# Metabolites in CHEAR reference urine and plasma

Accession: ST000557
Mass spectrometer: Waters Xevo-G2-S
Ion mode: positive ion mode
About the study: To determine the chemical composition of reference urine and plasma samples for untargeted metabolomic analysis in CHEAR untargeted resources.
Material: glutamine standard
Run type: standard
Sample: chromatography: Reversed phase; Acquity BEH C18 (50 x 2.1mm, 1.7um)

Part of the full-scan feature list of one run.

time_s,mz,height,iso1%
437,531.417,1.2e3,-
437,618.443,1.2e3,-
437,508.307,1.0e3,-
437,531.388,9.9e2,-
438,501.115,5.0e3,26
438,515.180,4.4e3,-
438,501.079,1.1e3,-
438,537.026,1.1e3,-
438,486.346,1.1e3,-
439,501.091,2.3e3,22
439,251.063,1.3e3,-
439,523.092,1.2e3,32
440,239.063,9.9e2,-
441,501.109,4.4e3,30
441,103.956,1.3e3,-
443,280.083,9.6e2,-
445,476.020,1.5e3,-
446,474.033,2.2e3,-
446,537.069,1.5e3,-
448,102.035,7.9e3,-
448,364.343,7.0e3,-
448,122.548,5.4e3,-
448,139.989,3.7e3,10
448,385.287,3.0e3,-
448,496.414,2.8e3,-
448,408.381,2.1e3,-
448,172.109,2.0e3,-
448,225.003,1.1e3,-
448,473.324,1.1e3,-
449,452.391,4.5e3,-
449,341.265,2.3e3,-
449,538.050,2.0e3,-
450,226.955,2.2e3,-
450,379.357,1.8e3,-
450,253.072,1.7e3,-
450,355.271,1.4e3,-
450,473.340,9.7e2,-
451,473.392,3.5e3,-
451,438.105,2.0e3,-
451,422.392,1.5e3,-
451,221.021,9.9e2,-
452,303.994,1.4e4,-
452,357.084,8.6e3,-
452,305.992,4.7e3,-
452,408.228,1.9e3,-
452,452.317,1.3e3,-
452,708.513,1.0e3,-
453,356.075,7.5e4,-
453,378.360,9.6e3,-
453,539.013,2.4e3,-
453,141.980,1.2e3,-
454,226.953,2.2e3,-
454,141.985,1.8e3,-
454,239.065,1.4e3,-
454,288.922,1.4e3,-
454,378.381,1.3e3,-
455,437.132,1.4e4,29
455,399.306,1.5e3,-
456,487.953,4.0e3,-
457,509.995,6.3e3,-
457,111.022,3.0e3,-
457,511.989,2.7e3,-
457,541.041,2.3e3,-
457,280.102,2.3e3,-
457,184.984,1.7e3,-
457,112.020,1.6e3,-
457,440.116,1.3e3,-
458,255.012,1.9e3,-
458,340.392,1.2e3,-
458,172.122,9.9e2,-
459,450.316,5.4e3,-
459,133.061,1.4e3,-
460,133.067,1.9e3,-
460,541.060,1.7e3,-
460,253.065,1.3e3,-
461,378.331,2.6e3,35
461,338.337,2.5e3,-
461,131.535,1.5e3,-
462,280.093,2.9e3,-
462,194.117,1.4e3,-
462,290.029,1.1e3,-
463,226.956,2.2e3,-
463,256.265,1.7e3,-
463,506.331,1.3e3,41
463,378.375,1.2e3,-
464,541.033,4.8e3,37
464,422.380,2.7e3,-
464,575.000,2.7e3,-
464,538.084,1.1e3,-
464,466.393,1.1e3,-
464,443.319,1.0e3,-
465,537.021,1.4e4,26
465,540.040,8.1e3,-
465,539.003,3.4e3,-
465,501.116,1.5e3,-
465,184.988,1.3e3,-
465,437.095,1.2e3,-
465,401.374,1.0e3,-
465,174.092,9.7e2,-
466,537.045,3.8e4,25
466,139.989,4.0e3,-
466,440.106,2.9e3,-
466,439.119,2.7e3,-
466,440.123,2.1e3,-
466,576.986,1.4e3,-
466,100.113,1.1e3,-
466,221.018,9.6e2,-
467,178.123,3.2e3,-
467,157.086,1.0e3,-
468,360.306,3.8e3,-
468,121.967,1.3e3,-
468,337.239,1.2e3,-
468,388.213,9.7e2,-
469,102.039,1.6e3,-
469,139.997,1.3e3,-
469,194.114,1.0e3,-
469,520.334,9.4e2,-
470,290.024,1.5e3,-
470,719.422,1.3e3,-
470,358.205,9.5e2,-
471,368.422,1.2e4,-
471,111.026,1.4e3,-
471,157.091,1.2e3,-
472,565.548,2.0e3,-
472,452.337,1.5e3,-
472,149.083,1.2e3,-
472,436.404,1.2e3,-
473,253.071,2.2e3,-
473,108.070,9.6e2,-
474,174.088,1.1e3,-
474,336.307,9.9e2,-
474,121.962,9.7e2,-
475,118.087,4.9e3,-
475,369.295,2.3e3,-
475,377.229,2.1e3,-
475,237.044,2.0e3,-
475,296.027,1.5e3,-
475,553.431,1.5e3,-
475,157.085,1.1e3,-
475,677.483,1.1e3,-
476,565.564,5.7e3,-
476,160.087,4.3e3,10
476,530.342,1.8e3,-
476,388.207,1.2e3,-
477,274.050,4.9e3,-
477,172.112,2.8e3,-
477,568.469,2.6e3,-
477,133.064,1.7e3,-
477,633.446,1.3e3,-
477,356.350,1.2e3,-
477,239.068,1.2e3,-
477,337.103,1.1e3,-
478,279.093,2.1e4,16
478,431.380,8.8e3,31
478,610.620,7.2e3,39
478,229.143,5.9e3,-
478,524.453,5.0e3,-
478,252.215,2.9e3,-
478,610.651,1.8e3,-
478,501.384,1.7e3,-
478,105.956,1.6e3,-
478,540.440,1.2e3,-
478,171.145,1.0e3,-
478,107.061,9.7e2,-
478,582.583,9.5e2,-
479,144.983,2.2e4,5
479,709.514,8.5e3,26
479,392.373,5.5e3,-
479,436.393,5.0e3,-
479,480.427,4.3e3,-
479,226.951,4.2e3,-
479,103.957,3.4e3,-
479,457.349,3.4e3,-
479,413.320,2.8e3,-
479,565.530,2.1e3,-
479,121.967,2.0e3,-
479,709.554,1.9e3,-
479,588.555,1.5e3,-
479,143.061,1.4e3,-
479,607.388,1.3e3,-
479,362.926,1.3e3,-
479,663.487,1.3e3,-
479,262.180,1.2e3,-
479,253.079,1.2e3,-
479,382.310,9.9e2,-
479,663.423,9.7e2,-
479,537.529,9.6e2,-
480,587.541,6.1e3,-
480,582.199,4.9e3,-
480,610.597,3.5e3,-
480,566.569,3.2e3,-
480,583.210,1.8e3,-
480,664.457,1.3e3,-
480,584.211,1.2e3,-
480,102.130,1.1e3,-
480,582.173,1.0e3,-
